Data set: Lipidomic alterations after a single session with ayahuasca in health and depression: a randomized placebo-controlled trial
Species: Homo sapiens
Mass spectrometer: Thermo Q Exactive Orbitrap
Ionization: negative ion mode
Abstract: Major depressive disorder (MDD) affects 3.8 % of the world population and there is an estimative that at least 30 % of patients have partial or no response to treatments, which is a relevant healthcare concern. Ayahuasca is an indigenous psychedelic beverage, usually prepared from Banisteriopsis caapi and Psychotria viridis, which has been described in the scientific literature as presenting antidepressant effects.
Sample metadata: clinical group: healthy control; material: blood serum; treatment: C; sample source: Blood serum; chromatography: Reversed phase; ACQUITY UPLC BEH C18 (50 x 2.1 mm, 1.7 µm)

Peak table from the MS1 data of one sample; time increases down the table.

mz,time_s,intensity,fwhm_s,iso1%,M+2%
295.9203,205,2.3e5,116,-,-
532.9814,205,2.3e5,21,-,-
264.9461,205,2.0e5,40,-,-
216.9888,205,2.0e5,17,-,-
614.9845,205,1.8e5,19,-,-
157.0355,205,1.7e5,14,-,-
224.9928,205,1.6e5,33,-,-
568.9480,205,1.2e5,30,-,-
217.0201,205,1.0e5,21,-,-
194.9281,205,1.0e5,26,-,-
178.9782,205,9.1e4,19,-,-
217.0139,206,4.8e5,60,-,-
476.2782,206,4.6e5,7,24,-
314.9157,206,3.4e5,22,-,-
400.9982,206,3.2e5,18,-,-
365.0315,206,2.7e5,20,-,-
217.0899,206,2.1e5,8,-,-
203.9908,206,2.0e5,35,-,-
217.0171,206,1.8e5,65,-,-
442.0200,206,1.2e5,15,-,-
154.0622,206,9.0e4,40,-,-
599.0069,206,8.7e4,31,-,-
309.0318,206,8.3e4,13,-,-
379.0037,207,3.3e5,15,-,-
360.9767,207,3.2e5,39,-,-
538.9983,207,2.2e5,37,-,-
301.0107,207,1.6e5,8,-,-
222.9765,207,1.1e5,15,-,-
478.9836,207,8.1e4,16,-,-
318.0369,207,8.0e4,23,-,-
201.1008,207,8.0e4,21,-,-
330.8927,208,2.5e5,63,-,-
396.9822,208,1.5e5,24,-,-
428.9150,208,1.2e5,33,-,-
159.0149,208,1.2e5,10,-,-
345.0345,208,9.0e4,19,-,-
357.1921,208,8.5e4,5,-,-
363.0076,208,7.9e4,11,-,-
289.9086,208,1.9e5,93,-,-
319.9962,208,8.3e4,10,-,-
346.8786,209,4.6e5,125,-,-
358.9515,210,9.1e4,33,-,-
238.9958,210,8.6e4,18,-,-
216.9163,211,1.9e5,12,-,-
279.0393,211,8.1e4,14,-,-
327.1807,211,8.1e4,16,-,-
217.0233,211,7.7e4,9,-,-
141.0113,211,2.5e5,25,-,-
125.9001,211,1.5e5,28,-,-
395.9828,211,1.1e5,12,-,-
468.8366,211,9.4e4,71,-,-
390.9137,212,2.2e5,56,-,-
442.8665,212,1.6e5,61,-,-
361.2594,212,1.6e5,5,-,-
207.0122,212,8.9e4,29,-,-
451.8750,213,1.4e5,34,-,-
127.9965,213,8.0e4,27,-,-
209.9341,214,2.5e5,125,-,-
523.0206,214,8.9e4,21,-,-
373.8976,214,3.0e5,93,-,-
217.0904,214,1.4e5,9,-,-
141.0627,214,1.0e5,15,-,-
257.1396,214,9.9e4,108,-,-
316.9123,214,8.1e4,22,-,-
229.1443,214,7.9e4,37,-,-
256.9194,215,1.7e5,119,-,-
190.8945,215,1.6e5,32,-,-
493.3385,215,7.8e4,33,-,-
412.9502,216,1.2e5,76,-,-
406.9361,216,9.8e4,95,-,-
157.9941,216,7.8e4,12,-,-
173.1043,217,2.2e5,42,-,-
414.8728,217,8.7e4,38,-,-
161.0455,218,9.9e4,63,-,-
444.8638,218,9.4e4,29,-,-
225.7957,218,7.9e4,13,-,-
234.9288,219,1.2e5,24,-,-
216.9854,219,9.3e4,10,-,-
257.1029,219,7.8e4,5,-,-
216.9181,219,1.7e5,15,-,-
547.8628,219,1.0e5,37,-,-
303.1815,219,9.6e4,12,-,-
363.2027,220,8.9e4,9,-,-
348.8755,221,2.1e5,119,-,-
155.1077,221,7.9e4,21,-,-
237.9505,222,1.2e5,59,-,-
472.9168,222,8.1e4,51,-,-
188.0353,222,1.4e5,54,-,-
364.9282,222,1.2e5,73,-,-
141.0113,223,2.7e5,34,-,-
125.9003,224,1.3e5,15,-,-
412.8739,224,1.3e5,59,-,-
140.9128,224,1.3e5,18,-,-
211.9313,225,1.0e5,77,-,-
543.2978,226,4.2e5,7,37,-
123.9020,226,3.4e5,141,-,-
336.8937,228,1.6e5,68,-,-
347.8782,228,1.1e5,57,-,-
337.2153,228,9.5e4,5,-,-
550.8397,229,9.6e4,37,-,-
